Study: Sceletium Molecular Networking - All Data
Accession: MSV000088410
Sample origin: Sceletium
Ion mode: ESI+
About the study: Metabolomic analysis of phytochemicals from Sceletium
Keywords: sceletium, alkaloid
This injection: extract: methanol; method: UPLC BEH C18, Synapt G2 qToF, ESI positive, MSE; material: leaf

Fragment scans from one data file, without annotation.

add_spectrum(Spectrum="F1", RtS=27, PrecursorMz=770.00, msms=[(84.0453, 10), (102.0589, 11), (130.0487, 15), (148.0603, 100), (204.0433, 11), (245.2256, 10), (305.0825, 16), (351.1205, 11), (371.0353, 13), (571.1384, 10)])

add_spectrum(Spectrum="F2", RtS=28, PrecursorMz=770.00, msms=[(84.0438, 18), (131.0558, 17), (148.0611, 100), (149.0601, 21), (162.1341, 14), (194.0442, 17), (242.1951, 18), (277.1064, 20), (297.0781, 17), (300.0867, 19)])

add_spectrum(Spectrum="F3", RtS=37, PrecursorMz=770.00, msms=[(193.0808, 18), (195.0862, 100), (195.0959, 20), (198.0880, 33), (204.0265, 21), (212.1168, 97), (315.1429, 19), (335.1604, 23), (466.2095, 18), (478.1958, 20)])

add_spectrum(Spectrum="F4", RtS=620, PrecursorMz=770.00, msms=[(107.0872, 45), (119.0869, 54), (133.1028, 58), (147.1198, 100), (159.1175, 57), (173.1312, 50), (313.2739, 41), (654.6014, 60), (682.6318, 59), (683.6373, 38)])

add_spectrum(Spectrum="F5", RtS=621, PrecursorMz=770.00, msms=[(121.1008, 51), (133.1019, 47), (147.1152, 52), (159.1144, 76), (173.1354, 52), (189.1660, 56), (397.3849, 66), (564.2853, 52), (654.6077, 61), (682.6409, 100)])

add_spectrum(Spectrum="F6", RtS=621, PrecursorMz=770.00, msms=[(95.0847, 63), (133.1022, 67), (147.1155, 53), (159.1165, 63), (313.2733, 66), (564.2894, 54), (613.4774, 56), (654.6090, 100), (682.6389, 54), (683.6415, 58)])

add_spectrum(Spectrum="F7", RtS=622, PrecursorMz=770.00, msms=[(145.1030, 45), (149.1354, 52), (151.0768, 45), (159.1202, 53), (161.1356, 68), (187.1497, 51), (313.2766, 48), (654.6093, 57), (682.6393, 100), (683.6403, 45)])

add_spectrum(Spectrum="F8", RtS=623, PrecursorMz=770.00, msms=[(133.1051, 59), (135.1163, 69), (145.1035, 50), (159.1175, 53), (161.1346, 57), (313.2717, 55), (335.2592, 53), (654.6042, 77), (682.6393, 100), (683.6365, 68)])

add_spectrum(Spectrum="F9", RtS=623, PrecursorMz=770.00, msms=[(93.0694, 65), (95.0842, 56), (133.1032, 100), (159.1167, 82), (165.0921, 51), (564.2881, 70), (664.6292, 53), (682.6353, 95), (683.6369, 70), (697.5449, 56)])

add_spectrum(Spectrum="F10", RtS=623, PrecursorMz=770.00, msms=[(107.0880, 32), (109.1010, 35), (161.1330, 36), (175.1517, 37), (313.2798, 48), (538.2639, 34), (565.2678, 32), (656.6199, 34), (665.6339, 30), (682.6372, 100)])

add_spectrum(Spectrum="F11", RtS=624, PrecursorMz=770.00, msms=[(109.1027, 52), (119.0871, 48), (145.1037, 93), (313.2796, 60), (564.2878, 47), (565.2448, 67), (656.6234, 72), (657.6237, 58), (682.6349, 100), (683.6461, 74)])

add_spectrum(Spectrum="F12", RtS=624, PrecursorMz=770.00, msms=[(107.0871, 33), (135.1163, 45), (145.1060, 37), (159.1167, 45), (161.1308, 38), (255.2103, 33), (613.4760, 36), (626.2740, 42), (654.6091, 55), (682.6352, 100)])

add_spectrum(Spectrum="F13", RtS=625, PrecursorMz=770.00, msms=[(107.0860, 43), (109.1036, 33), (121.0955, 33), (149.1369, 39), (173.1348, 31), (262.2559, 34), (335.2580, 30), (538.2585, 40), (654.6052, 100), (682.6357, 68)])

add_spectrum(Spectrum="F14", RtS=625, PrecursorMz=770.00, msms=[(133.1015, 31), (135.1197, 42), (145.1022, 33), (159.1165, 28), (187.1491, 29), (613.4857, 29), (628.3774, 29), (654.6047, 41), (682.6409, 100), (683.6378, 54)])

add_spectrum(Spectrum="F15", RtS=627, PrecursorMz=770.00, msms=[(119.0846, 45), (159.1193, 42), (335.2611, 52), (538.2585, 44), (613.4828, 37), (628.3699, 35), (654.6094, 36), (664.6234, 39), (682.6340, 100), (683.6360, 48)])

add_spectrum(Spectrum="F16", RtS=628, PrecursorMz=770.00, msms=[(81.0706, 55), (133.0999, 58), (145.1018, 68), (147.1185, 55), (159.1191, 62), (313.2732, 66), (625.2704, 55), (654.6068, 100), (682.6329, 97), (683.6379, 67)])

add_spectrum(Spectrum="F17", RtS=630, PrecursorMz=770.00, msms=[(133.1023, 62), (145.1002, 33), (159.1197, 36), (313.2773, 40), (565.2453, 32), (625.2665, 40), (628.3849, 44), (654.6062, 74), (682.6379, 100), (683.6401, 35)])

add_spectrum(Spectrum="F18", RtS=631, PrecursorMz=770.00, msms=[(119.0872, 23), (147.1172, 34), (159.1135, 25), (161.1350, 36), (187.1539, 26), (625.2673, 24), (636.6055, 26), (656.6067, 27), (682.6357, 100), (683.6514, 36)])

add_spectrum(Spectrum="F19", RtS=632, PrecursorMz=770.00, msms=[(95.0863, 23), (135.1201, 31), (187.1489, 23), (255.2302, 25), (335.2573, 26), (654.6108, 34), (655.6102, 23), (664.6252, 41), (682.6372, 100), (683.6389, 49)])

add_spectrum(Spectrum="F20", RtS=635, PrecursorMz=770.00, msms=[(145.1037, 29), (159.1195, 33), (161.1334, 29), (283.2667, 35), (413.3785, 59), (564.2927, 38), (654.6082, 53), (664.6201, 28), (682.6348, 100), (683.6343, 35)])

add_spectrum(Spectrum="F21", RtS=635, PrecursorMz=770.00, msms=[(95.0830, 35), (147.1197, 32), (283.2663, 43), (413.3805, 100), (564.2769, 40), (636.5932, 33), (654.6060, 59), (656.6168, 45), (682.6395, 98), (683.6481, 37)])

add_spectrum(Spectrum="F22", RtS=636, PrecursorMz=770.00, msms=[(119.0871, 30), (121.1017, 28), (283.2405, 27), (313.2761, 29), (413.3820, 100), (414.3806, 24), (550.2729, 69), (551.2748, 32), (654.6077, 30), (682.6368, 64)])

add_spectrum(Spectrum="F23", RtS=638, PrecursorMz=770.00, msms=[(248.0703, 11), (255.2094, 13), (283.2366, 22), (413.3818, 45), (414.3835, 12), (550.2734, 100), (551.2767, 33), (552.2767, 13), (682.6356, 31), (683.6411, 14)])

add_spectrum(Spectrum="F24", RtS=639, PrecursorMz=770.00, msms=[(145.1031, 13), (283.2407, 25), (413.3789, 39), (414.3838, 14), (550.2760, 100), (551.2776, 34), (654.6108, 15), (664.6317, 12), (682.6392, 31), (683.6411, 18)])

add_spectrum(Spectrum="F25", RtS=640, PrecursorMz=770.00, msms=[(133.1013, 25), (161.1323, 29), (255.2108, 32), (283.2395, 39), (413.3816, 100), (414.3799, 30), (550.2737, 99), (551.2791, 45), (682.6437, 38), (683.6426, 38)])

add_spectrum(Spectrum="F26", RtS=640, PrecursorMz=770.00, msms=[(107.0855, 20), (133.1025, 20), (147.1189, 30), (163.1500, 20), (283.2426, 23), (413.3808, 78), (550.2740, 100), (551.2733, 34), (682.6354, 50), (683.6391, 36)])

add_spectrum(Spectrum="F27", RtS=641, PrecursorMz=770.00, msms=[(121.1035, 28), (135.1154, 28), (159.1160, 31), (413.3806, 93), (414.3808, 47), (550.2733, 100), (551.2787, 31), (664.6273, 31), (682.6367, 91), (683.6437, 43)])

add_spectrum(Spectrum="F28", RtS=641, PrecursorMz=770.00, msms=[(121.1028, 29), (135.1183, 29), (147.1204, 29), (283.2397, 28), (283.2639, 31), (313.2745, 28), (413.3788, 55), (550.2729, 100), (682.6343, 86), (683.6417, 53)])

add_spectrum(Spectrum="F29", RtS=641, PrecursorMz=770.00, msms=[(109.1014, 37), (135.1167, 35), (283.2637, 47), (313.2711, 38), (413.3818, 97), (550.2787, 81), (551.2809, 37), (564.2936, 39), (654.6075, 45), (682.6348, 100)])

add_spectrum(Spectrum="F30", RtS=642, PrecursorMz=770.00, msms=[(133.1007, 42), (145.1011, 34), (201.1665, 35), (283.2654, 38), (413.3739, 35), (550.2713, 100), (564.2883, 32), (664.6255, 41), (682.6409, 88), (683.6461, 46)])

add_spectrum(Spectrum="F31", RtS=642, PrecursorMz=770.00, msms=[(119.0853, 36), (135.1170, 35), (283.2604, 32), (313.2755, 38), (413.3799, 34), (550.2679, 46), (551.2731, 33), (564.2935, 34), (682.6392, 100), (683.6402, 44)])

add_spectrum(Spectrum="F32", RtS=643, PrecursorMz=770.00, msms=[(133.1020, 42), (145.1027, 34), (147.1166, 33), (159.1178, 57), (173.1338, 34), (283.2632, 50), (550.2745, 89), (564.2942, 49), (682.6364, 100), (683.6427, 50)])

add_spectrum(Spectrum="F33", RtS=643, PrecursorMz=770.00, msms=[(133.1032, 31), (135.1177, 33), (149.1349, 29), (283.2628, 38), (313.2718, 32), (550.2678, 51), (654.5960, 36), (664.6207, 31), (682.6384, 100), (683.6404, 61)])

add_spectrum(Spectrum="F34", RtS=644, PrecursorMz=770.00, msms=[(119.0858, 56), (147.1165, 50), (149.1342, 46), (283.2651, 66), (313.2792, 47), (550.2769, 89), (564.2903, 56), (664.6288, 52), (682.6370, 100), (683.6406, 56)])

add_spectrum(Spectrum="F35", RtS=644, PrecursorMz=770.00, msms=[(119.0862, 37), (145.0990, 35), (159.1206, 38), (283.2682, 36), (313.2668, 39), (550.2721, 52), (564.2864, 53), (664.6263, 50), (682.6358, 100), (683.6422, 57)])

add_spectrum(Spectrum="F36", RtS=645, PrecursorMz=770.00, msms=[(119.0863, 29), (135.1188, 31), (149.1317, 33), (283.2626, 50), (313.2783, 32), (550.2758, 45), (564.2901, 37), (663.4661, 30), (682.6388, 100), (683.6595, 30)])

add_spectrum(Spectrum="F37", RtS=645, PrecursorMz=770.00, msms=[(119.0878, 31), (145.1015, 30), (159.1180, 36), (161.1324, 45), (283.2649, 50), (550.2735, 56), (564.2908, 31), (663.4634, 30), (682.6369, 100), (683.6377, 50)])

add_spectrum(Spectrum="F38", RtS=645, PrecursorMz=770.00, msms=[(95.0848, 40), (107.0884, 41), (119.0873, 43), (133.1005, 44), (135.1187, 52), (175.1514, 45), (550.2757, 77), (664.6177, 46), (682.6346, 100), (683.6548, 48)])

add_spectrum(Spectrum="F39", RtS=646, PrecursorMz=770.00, msms=[(133.1007, 33), (161.1346, 32), (283.2679, 53), (411.3615, 42), (550.2708, 62), (551.3315, 35), (564.2893, 54), (629.2242, 32), (682.6342, 100), (683.6465, 43)])

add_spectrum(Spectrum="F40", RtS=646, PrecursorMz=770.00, msms=[(107.0870, 39), (109.1054, 42), (133.0990, 41), (159.1185, 37), (173.1355, 33), (283.2646, 48), (313.2746, 38), (495.2657, 39), (550.2727, 39), (682.6366, 100)])

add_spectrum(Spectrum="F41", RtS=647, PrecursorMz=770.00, msms=[(133.1035, 39), (147.1183, 58), (161.1345, 52), (199.1487, 44), (313.2755, 54), (411.3638, 48), (550.2738, 54), (629.2367, 44), (682.6396, 100), (683.6431, 44)])
